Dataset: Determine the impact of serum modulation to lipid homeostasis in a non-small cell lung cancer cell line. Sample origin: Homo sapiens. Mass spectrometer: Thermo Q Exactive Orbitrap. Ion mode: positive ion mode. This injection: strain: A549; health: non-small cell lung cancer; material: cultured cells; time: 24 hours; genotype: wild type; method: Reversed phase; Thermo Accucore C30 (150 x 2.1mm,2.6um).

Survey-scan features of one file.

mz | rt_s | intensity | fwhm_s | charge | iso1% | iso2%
360.232 | 284 | 2.1e5 | 43 | 1 | 29 | -
488.359 | 284 | 2.9e5 | 45 | - | - | -
332.201 | 284 | 1.8e5 | 43 | 1 | 26 | -
353.130 | 284 | 1.3e5 | 41 | - | - | -
533.298 | 288 | 1.4e5 | 45 | - | - | -
530.288 | 292 | 3.2e5 | 42 | 1 | 26 | -
534.301 | 295 | 1.0e5 | 43 | - | - | -
445.308 | 297 | 1.4e5 | 44 | - | - | -
309.349 | 303 | 2.0e5 | 42 | - | - | -
402.357 | 330 | 1.6e5 | 51 | - | - | -
499.350 | 354 | 1.6e5 | 48 | - | - | -
485.290 | 354 | 1.1e5 | 47 | - | - | -
497.343 | 358 | 2.7e5 | 49 | - | - | -
502.316 | 358 | 1.5e5 | 52 | - | - | -
511.390 | 358 | 1.1e5 | 47 | - | - | -
509.383 | 359 | 1.0e5 | 52 | 1 | 49 | -
524.335 | 366 | 1.5e5 | 46 | - | - | -
522.355 | 370 | 5.1e5 | 65 | - | - | -
525.365 | 371 | 1.8e5 | 60 | 1 | 27 | -
523.359 | 376 | 1.3e5 | 68 | - | - | -
424.363 | 385 | 9.9e4 | 47 | - | - | -
380.337 | 390 | 1.3e5 | 45 | - | - | -
363.310 | 391 | 1.0e5 | 46 | - | - | -
319.284 | 394 | 1.8e5 | 57 | - | - | -
554.176 | 397 | 1.1e5 | 95 | 1 | 41 | 28
336.310 | 398 | 2.3e5 | 62 | - | - | -
275.258 | 399 | 2.2e5 | 53 | 1 | 17 | -
550.351 | 399 | 6.6e5 | 47 | 1 | 28 | -
292.284 | 405 | 2.2e5 | 45 | - | - | -
508.303 | 423 | 1.3e5 | 44 | - | - | -
504.334 | 423 | 1.1e5 | 45 | - | - | -
330.246 | 460 | 4.1e5 | 39 | - | - | -
358.367 | 461 | 1.7e5 | 47 | - | - | -
473.340 | 476 | 4.4e5 | 37 | - | - | -
356.261 | 499 | 1.0e5 | 41 | - | - | -
419.236 | 499 | 9.8e4 | 37 | - | - | -
430.389 | 532 | 2.1e5 | 38 | 1 | 25 | -
353.341 | 534 | 1.3e5 | 40 | - | - | -
270.315 | 543 | 4.4e5 | 37 | - | - | -
650.438 | 556 | 1.2e5 | 45 | - | - | -
527.381 | 572 | 9.7e4 | 33 | - | - | -
540.447 | 580 | 1.1e5 | 32 | 1 | 31 | -
496.420 | 586 | 1.0e5 | 34 | - | - | -
311.294 | 614 | 1.1e5 | 41 | 1 | 23 | -
364.342 | 615 | 1.0e5 | 32 | - | - | -
320.315 | 629 | 1.1e5 | 29 | - | - | -
629.194 | 638 | 1.1e5 | 32 | - | - | -
730.567 | 652 | 1.1e5 | 29 | - | - | -
686.540 | 660 | 1.5e5 | 26 | 1 | 37 | -
431.384 | 660 | 9.8e4 | 25 | - | - | -
508.376 | 661 | 1.1e5 | 29 | 1 | 33 | -
473.281 | 662 | 1.1e5 | 24 | 1 | 32 | -
642.514 | 671 | 1.9e5 | 25 | 1 | 32 | -
598.489 | 677 | 2.2e5 | 25 | 1 | 34 | -
554.462 | 686 | 2.4e5 | 23 | 1 | 31 | -
510.436 | 692 | 2.3e5 | 24 | 1 | 24 | -
358.277 | 698 | 2.5e5 | 26 | - | - | -
466.410 | 700 | 1.8e5 | 22 | - | - | -
284.294 | 704 | 7.4e5 | 20 | 1 | 17 | -
501.371 | 706 | 3.7e5 | 20 | 1 | 28 | -
298.310 | 707 | 1.5e5 | 20 | 1 | 19 | -
228.196 | 711 | 1.2e5 | 23 | - | - | -
431.384 | 711 | 1.2e5 | 19 | 1 | 26 | -
422.383 | 713 | 1.2e5 | 19 | - | - | -
523.299 | 713 | 3.0e5 | 21 | - | - | -
524.302 | 715 | 1.2e5 | 20 | - | - | -
297.278 | 728 | 1.7e5 | 19 | - | - | -
412.414 | 739 | 1.4e5 | 19 | - | - | -
395.388 | 740 | 3.1e5 | 17 | 1 | 26 | -
295.299 | 749 | 1.7e5 | 15 | - | - | -
284.294 | 751 | 1.4e5 | 19 | - | - | -
379.318 | 752 | 1.0e5 | 13 | - | - | -
298.310 | 754 | 1.3e5 | 13 | - | - | -
628.194 | 756 | 7.7e5 | 137 | - | - | -
393.297 | 757 | 1.3e5 | 83 | - | - | -
629.195 | 761 | 3.6e5 | 143 | - | - | -
555.176 | 764 | 1.9e5 | 453 | - | - | -
371.101 | 770 | 6.4e5 | 478 | - | - | -
630.191 | 770 | 2.4e5 | 116 | - | - | -
465.429 | 770 | 1.4e5 | 17 | - | - | -
454.292 | 774 | 5.8e5 | 13 | 1 | 26 | -
279.158 | 774 | 3.9e5 | 19 | - | - | -
482.456 | 775 | 1.4e5 | 15 | 1 | 37 | -
1193.818 | 775 | 1.1e5 | 8 | 1 | 65 | -
826.618 | 775 | 2.5e5 | 12 | 1 | 56 | 24
819.516 | 776 | 8.9e5 | 10 | 1 | 48 | 18
547.360 | 776 | 1.3e5 | 16 | - | - | -
422.325 | 776 | 1.3e5 | 15 | - | - | -
210.084 | 777 | 1.3e5 | 13 | - | - | -
438.348 | 778 | 1.7e5 | 16 | - | - | -
589.225 | 782 | 6.5e5 | 2 | 1 | 24 | -
298.310 | 784 | 3.0e5 | 17 | 1 | 21 | -
702.213 | 787 | 4.0e5 | 15 | 1 | 55 | -
388.342 | 788 | 3.1e5 | 28 | - | - | -
416.373 | 788 | 1.0e5 | 17 | - | - | -
311.294 | 789 | 3.2e5 | 13 | 1 | 18 | -
372.318 | 789 | 1.1e5 | 161 | - | - | -
393.297 | 790 | 3.4e5 | 15 | 1 | 24 | -
341.305 | 790 | 1.2e5 | 52 | - | - | -
312.326 | 794 | 3.2e5 | 14 | - | - | -
369.351 | 797 | 1.0e5 | 11 | 1 | 29 | -
522.204 | 811 | 1.3e5 | 139 | - | - | -
401.341 | 812 | 2.2e5 | 12 | - | - | -
313.321 | 819 | 2.6e5 | 11 | 1 | 20 | -
312.326 | 821 | 1.5e5 | 14 | 1 | 22 | -
538.145 | 824 | 1.7e5 | 111 | - | - | -
704.211 | 824 | 3.8e5 | 41 | 1 | 41 | -
445.119 | 825 | 2.0e5 | 320 | - | - | -
540.498 | 828 | 1.1e5 | 27 | 1 | 38 | -
703.213 | 831 | 5.9e5 | 48 | - | - | -
336.326 | 836 | 1.2e5 | 109 | - | - | -
441.334 | 839 | 1.9e5 | 11 | - | - | -
749.543 | 843 | 2.0e5 | 11 | - | - | -
494.360 | 848 | 1.4e5 | 12 | - | - | -
746.520 | 848 | 1.0e5 | 106 | - | - | -
407.349 | 851 | 1.0e5 | 10 | - | - | -
342.336 | 852 | 1.2e5 | 98 | - | - | -
435.419 | 856 | 1.1e5 | 9 | - | - | -
299.313 | 858 | 2.3e5 | 10 | - | - | -
596.222 | 859 | 2.4e5 | 48 | - | - | -
334.307 | 860 | 3.3e5 | 9 | 1 | 22 | -
623.644 | 861 | 1.5e5 | 7 | 1 | 46 | -
357.383 | 861 | 3.1e5 | 9 | - | - | -
597.222 | 862 | 1.1e5 | 50 | - | - | -
749.543 | 863 | 4.4e5 | 10 | 1 | 37 | 11
437.435 | 863 | 4.2e5 | 10 | - | - | -
459.417 | 864 | 1.1e5 | 11 | 1 | 25 | -
510.487 | 864 | 1.0e5 | 11 | - | - | -
454.461 | 864 | 3.2e5 | 9 | 1 | 30 | -
438.438 | 865 | 1.3e5 | 10 | - | - | -
652.490 | 867 | 1.9e5 | 12 | - | - | -
340.348 | 873 | 1.4e5 | 12 | - | - | -
484.472 | 877 | 2.0e5 | 9 | 1 | 41 | -
752.522 | 877 | 1.3e5 | 11 | 1 | 45 | -
489.427 | 878 | 1.7e5 | 10 | 1 | 28 | -
467.445 | 878 | 9.9e4 | 9 | - | - | -
524.504 | 882 | 1.8e5 | 11 | 1 | 35 | -
507.477 | 883 | 1.4e5 | 12 | - | - | -
678.506 | 885 | 5.2e5 | 25 | - | - | -
640.412 | 885 | 1.6e5 | 8 | 1 | 42 | -
552.196 | 885 | 1.2e5 | 38 | - | - | -
623.386 | 887 | 2.9e5 | 7 | 1 | 44 | 13
645.367 | 887 | 9.9e4 | 7 | 1 | 38 | -
612.163 | 887 | 5.3e5 | 46 | 1 | 49 | -
329.156 | 887 | 1.5e5 | 261 | - | - | -
589.225 | 890 | 9.3e5 | 2 | 1 | 21 | 9
776.296 | 890 | 6.2e5 | 7 | 1 | 31 | -
397.146 | 890 | 5.6e5 | 28 | - | - | -
758.285 | 890 | 5.1e5 | 7 | 1 | 26 | -
645.272 | 890 | 1.5e5 | 3 | - | - | -
596.327 | 890 | 1.4e5 | 7 | - | - | -
248.058 | 890 | 1.2e5 | 368 | - | - | -
798.278 | 891 | 3.3e5 | 7 | 1 | 34 | -
793.323 | 891 | 1.7e5 | 8 | - | - | -
796.262 | 891 | 3.1e5 | 9 | 1 | 35 | -
780.229 | 891 | 1.1e5 | 18 | - | - | -
791.307 | 892 | 2.8e5 | 9 | 1 | 30 | -
819.339 | 892 | 1.3e5 | 10 | 1 | 44 | -
777.232 | 893 | 7.5e5 | 23 | 1 | 70 | -
614.161 | 895 | 1.5e5 | 48 | - | - | -
728.522 | 896 | 5.7e5 | 11 | 1 | 41 | -
779.230 | 897 | 2.3e5 | 24 | - | - | -
731.531 | 897 | 1.1e5 | 14 | - | - | -
679.509 | 898 | 2.0e5 | 25 | - | - | -
441.297 | 899 | 2.8e5 | 91 | 1 | 30 | -
730.528 | 900 | 1.5e5 | 22 | - | - | -
673.527 | 903 | 1.6e5 | 11 | - | - | -
676.679 | 903 | 1.4e5 | 37 | - | - | -
356.371 | 903 | 1.3e5 | 48 | - | - | -
867.517 | 903 | 1.1e5 | 8 | 1 | 59 | -
890.564 | 904 | 9.9e5 | 7 | 1 | 44 | 17
385.273 | 904 | 3.3e5 | 8 | 1 | 23 | -
889.499 | 904 | 3.1e5 | 9 | 1 | 55 | -
911.480 | 904 | 1.8e5 | 8 | - | - | -
917.501 | 904 | 1.1e5 | 8 | - | - | -
488.394 | 904 | 1.0e5 | 35 | - | - | -
355.368 | 904 | 5.2e5 | 50 | - | - | -
388.283 | 904 | 1.8e5 | 8 | - | - | -
895.519 | 904 | 1.6e5 | 10 | 1 | 48 | -
419.315 | 905 | 5.5e5 | 69 | 1 | 27 | -
675.675 | 905 | 2.9e5 | 35 | - | - | -
912.484 | 905 | 1.0e5 | 8 | - | - | -
647.422 | 908 | 3.4e5 | 7 | 1 | 37 | 13
704.522 | 908 | 2.8e5 | 14 | 1 | 39 | 14
433.331 | 908 | 1.7e5 | 41 | - | - | -
321.315 | 910 | 3.2e5 | 49 | - | - | -
340.348 | 910 | 3.0e5 | 58 | - | - | -
697.657 | 913 | 1.1e5 | 41 | - | - | -
383.399 | 914 | 4.0e5 | 51 | - | - | -
376.297 | 914 | 1.4e5 | 59 | - | - | -
682.459 | 915 | 1.8e5 | 8 | 1 | 43 | -
665.432 | 915 | 1.1e5 | 7 | - | - | -
361.326 | 918 | 3.4e5 | 58 | - | - | -
791.307 | 920 | 1.8e5 | 7 | 1 | 33 | -
582.544 | 923 | 1.4e5 | 25 | 1 | 38 | -
886.559 | 925 | 1.4e5 | 10 | 1 | 62 | -
692.522 | 928 | 1.5e5 | 22 | 1 | 41 | -
672.239 | 929 | 9.8e4 | 18 | - | - | -
796.262 | 930 | 9.8e4 | 6 | 1 | 39 | -
670.241 | 931 | 3.0e5 | 25 | 1 | 50 | -
